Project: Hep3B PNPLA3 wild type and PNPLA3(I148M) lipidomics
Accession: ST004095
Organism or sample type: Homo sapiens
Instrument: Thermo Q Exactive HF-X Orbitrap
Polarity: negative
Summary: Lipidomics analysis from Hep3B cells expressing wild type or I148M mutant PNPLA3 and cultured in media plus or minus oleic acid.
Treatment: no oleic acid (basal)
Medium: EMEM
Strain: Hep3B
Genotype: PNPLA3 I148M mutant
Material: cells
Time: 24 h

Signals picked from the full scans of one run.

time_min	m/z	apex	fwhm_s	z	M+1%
11.30	302.8265	1.6e5	6	-	-
11.31	302.8298	2.6e5	16	-	-
11.33	868.4658	3.3e5	9	-	-
11.34	826.6065	2.5e5	5	-	-
11.34	899.5654	1.9e5	6	-	-
11.36	795.9782	1.9e5	14	-	-
11.37	1625.0638	3.5e5	3	1	112
11.37	744.5467	2.8e5	12	-	-
11.37	802.9891	2.7e5	9	-	-
11.39	758.4046	2.4e5	10	-	-
11.39	200.6402	2.1e5	16	-	-
11.40	1617.0957	3.0e5	8	1	96
11.40	932.5181	2.2e5	18	-	-
11.40	221.3876	2.0e5	5	-	-
11.40	200.6451	1.9e5	14	-	-
11.42	1772.1051	3.7e5	4	1	108
11.42	806.5730	3.7e5	14	-	-
11.42	770.7170	3.2e5	8	-	-
11.42	823.5483	3.0e5	4	-	-
11.42	1634.0689	2.6e5	4	-	-
11.42	731.6224	2.4e5	9	-	-
11.42	311.1687	2.2e5	18	-	-
11.42	221.3934	2.0e5	4	-	-
11.42	759.3943	1.9e5	7	-	-
11.42	809.2260	1.8e5	18	-	-
11.42	226.9779	1.8e5	5	-	-
11.42	878.5131	1.8e5	4	-	-
11.42	827.5249	1.5e5	7	-	-
11.43	894.4822	3.1e5	10	-	-
11.43	848.5447	2.3e5	14	1	62
11.43	1601.0602	2.1e5	6	-	-
11.43	1669.1241	2.0e5	4	-	-
11.43	701.5846	2.0e5	9	-	-
11.43	802.1611	1.5e5	11	-	-
11.44	1513.0475	3.5e5	7	1	102
11.46	815.5096	2.8e5	17	-	-
11.46	802.9800	2.2e5	11	1	45
11.47	1505.0722	2.4e5	7	1	109
11.47	1299.7769	2.1e5	9	1	66
11.49	1587.1405	2.9e5	7	1	60
11.49	894.5479	1.0e5	11	-	-
11.49	1563.1274	1.0e5	4	-	-
11.49	834.5695	9.5e4	10	-	-
11.49	898.5710	8.5e4	10	-	-
11.50	727.6478	1.1e5	47	-	-
11.52	816.5119	1.3e5	9	-	-
11.52	835.5743	8.7e4	6	-	-
11.53	858.5265	1.6e5	7	1	57
11.53	715.4381	1.3e5	5	-	-
11.53	708.9773	1.2e5	5	-	-
11.53	720.1063	1.0e5	6	-	-
11.53	746.5773	6.7e4	7	-	-
11.55	1430.0205	2.0e5	3	1	89
11.55	1446.0525	1.5e5	9	-	-
11.55	850.4839	1.5e5	9	-	-
11.55	1541.0591	1.0e5	9	-	-
11.55	397.3688	9.6e4	17	-	-
11.55	819.5516	8.2e4	10	-	-
11.55	495.4789	7.8e4	18	-	-
11.55	294.1795	7.2e4	20	-	-
11.56	844.4670	2.0e5	7	-	-
11.56	1456.0358	1.7e5	7	1	85
11.56	938.5360	1.3e5	15	-	-
11.56	719.5858	8.4e4	14	-	-
11.56	509.4934	7.5e4	9	-	-
11.56	680.4860	6.8e4	7	-	-
11.58	1500.0911	1.7e5	11	-	-
11.58	221.1546	5.6e4	8	-	-
11.59	802.9693	1.0e5	9	-	-
11.61	300.0968	6.2e4	5	-	-
11.61	243.1603	5.2e4	10	-	-
11.62	870.4818	2.0e5	10	1	39
11.62	878.5151	1.9e5	9	1	58
11.62	214.4662	1.7e5	7	-	-
11.62	894.4835	1.5e5	5	-	-
11.62	795.6347	9.8e4	11	-	-
11.62	702.5885	8.0e4	18	-	-
11.62	219.8783	6.7e4	23	-	-
11.63	1499.0873	3.4e5	13	-	-
11.63	1552.0568	2.2e5	6	1	85
11.63	1482.0530	2.2e5	6	1	90
11.63	1568.0878	1.9e5	7	1	83
11.63	890.5924	1.4e5	11	1	54
11.63	740.9082	1.4e5	8	-	-
11.63	740.1586	1.3e5	10	-	-
11.63	1594.1015	1.1e5	13	-	-
11.63	742.6312	7.5e4	3	-	-
11.63	236.1052	7.1e4	19	-	-
11.63	1542.0738	7.0e4	7	-	-
11.63	226.9781	6.3e4	8	-	-
11.65	740.8919	1.6e5	10	-	-
11.65	735.5817	1.5e5	13	-	-
11.65	845.5347	1.5e5	22	-	-
11.65	740.1421	1.1e5	10	-	-
11.65	743.6328	7.7e4	4	-	-
11.65	440.4194	6.2e4	12	-	-
11.68	740.5859	2.4e5	7	-	-
11.68	876.5003	1.9e5	9	-	-
11.68	734.6885	1.2e5	7	-	-
11.68	241.9962	9.5e4	12	-	-
11.68	454.4345	8.4e4	5	-	-
11.68	297.1625	5.6e4	12	-	-
11.71	705.5279	1.5e5	10	-	-
11.71	426.4037	5.4e4	8	-	-
11.72	1493.1291	1.1e5	6	1	95
11.72	485.0001	6.1e4	17	-	-
11.72	780.5576	5.9e4	4	-	-
11.72	280.9831	4.7e4	8	-	-
11.74	734.5353	1.2e5	11	-	-
11.75	704.5231	2.7e5	11	-	-
11.75	801.6157	1.8e5	10	-	-
11.75	1517.1461	1.2e5	8	1	85
11.75	1529.1487	1.1e5	12	1	108
11.75	1589.1457	9.0e4	4	-	-
11.75	792.0721	6.2e4	7	-	-
11.77	1555.1649	1.6e5	11	1	76
11.77	798.6945	1.3e5	9	-	-
11.77	933.5795	1.1e5	17	-	-
11.77	302.8289	7.8e4	16	-	-
11.78	1550.2145	2.7e5	8	1	80
11.78	927.5631	1.5e5	9	-	-
11.78	795.5904	1.1e5	16	-	-
11.78	911.5831	9.5e4	6	-	-
11.78	787.5734	9.1e4	11	-	-
11.79	804.2077	1.4e5	10	-	-
11.79	791.0834	1.3e5	11	-	-
11.79	798.0134	1.2e5	13	-	-
11.79	797.1777	9.2e4	10	-	-
11.79	527.4672	5.8e4	10	-	-
11.81	1611.1412	1.1e5	6	-	-
11.81	736.5805	8.3e4	17	-	-
11.82	1574.1338	3.3e5	13	1	117
11.82	828.1253	1.1e5	7	-	-
11.82	1598.1365	9.9e4	13	-	-
11.82	790.1398	8.3e4	7	-	-
11.82	206.9722	7.9e4	57	-	-
11.82	207.1442	7.8e4	16	-	-
11.82	1606.1852	6.3e4	4	1	123
11.84	731.5434	3.7e5	14	-	-
11.84	1581.1813	3.4e5	12	1	79
11.84	1543.1658	3.3e5	10	1	98
11.84	823.5509	1.7e5	9	-	-
11.84	780.5336	1.1e5	10	-	-
11.84	790.9843	1.0e5	7	-	-
11.84	828.1472	9.7e4	10	-	-
11.84	965.5544	8.6e4	7	-	-
11.84	207.1493	7.3e4	11	-	-
11.84	1643.1269	6.4e4	7	-	-
11.85	1612.1511	2.4e5	10	1	89
11.85	920.5649	2.3e5	11	1	47
11.85	676.4924	1.5e5	7	-	-
11.85	958.5345	1.5e5	11	-	-
11.85	920.5177	1.3e5	10	1	63
11.85	784.1252	1.2e5	14	-	-
11.85	797.0771	1.1e5	14	-	-
11.85	790.9655	1.0e5	14	-	-
11.85	829.0094	9.6e4	12	-	-
11.85	1639.1714	8.9e4	6	-	-
11.85	1636.1495	7.2e4	6	1	144
11.85	830.5356	6.9e4	5	-	-
11.87	1536.1136	2.4e5	16	1	85
11.87	825.5491	2.0e5	12	-	-
11.87	1600.1484	1.8e5	11	-	-
11.87	923.5860	1.4e5	16	-	-
11.87	790.1569	1.2e5	12	-	-
11.87	821.6707	1.1e5	14	-	-
11.87	853.6285	8.5e4	11	-	-
11.87	207.3952	4.9e4	4	-	-
11.88	650.4978	1.7e5	7	-	-
11.88	964.5513	1.2e5	13	-	-
11.88	904.6082	9.7e4	26	-	-
11.88	1599.1398	9.2e4	10	-	-
11.88	862.5967	7.7e4	17	-	-
11.90	794.5718	2.3e5	18	-	-
11.90	898.5709	1.5e5	12	1	86
11.90	787.5985	1.1e5	9	-	-
11.90	807.5514	9.2e4	10	-	-
11.90	863.6006	7.4e4	5	-	-
11.90	527.4671	7.0e4	6	-	-
11.90	499.4354	5.9e4	7	-	-
11.90	798.0939	5.5e4	4	-	-
11.91	860.5536	1.5e5	8	-	-
11.91	1601.1531	1.3e5	16	1	71
11.91	760.5508	1.2e5	24	-	-
11.91	926.5359	1.2e5	20	-	-
11.91	1638.1623	1.1e5	9	-	-
11.92	708.5460	2.5e5	7	-	-
11.92	1101.2718	1.2e5	10	-	-
11.92	732.5468	9.1e4	12	-	-
11.92	1488.0911	6.1e4	4	-	-
11.92	474.2858	5.3e4	5	-	-
11.94	849.5502	2.1e5	13	-	-
11.94	922.5787	1.9e5	26	-	-
11.94	214.1346	1.8e5	62	-	-
11.94	1524.0999	1.4e5	8	1	75
11.94	885.5626	1.2e5	15	-	-
11.94	1563.1318	9.2e4	18	-	-
11.94	223.0279	7.9e4	11	-	-
11.95	1548.1044	3.1e5	10	1	63
11.95	875.5668	2.2e5	10	1	42
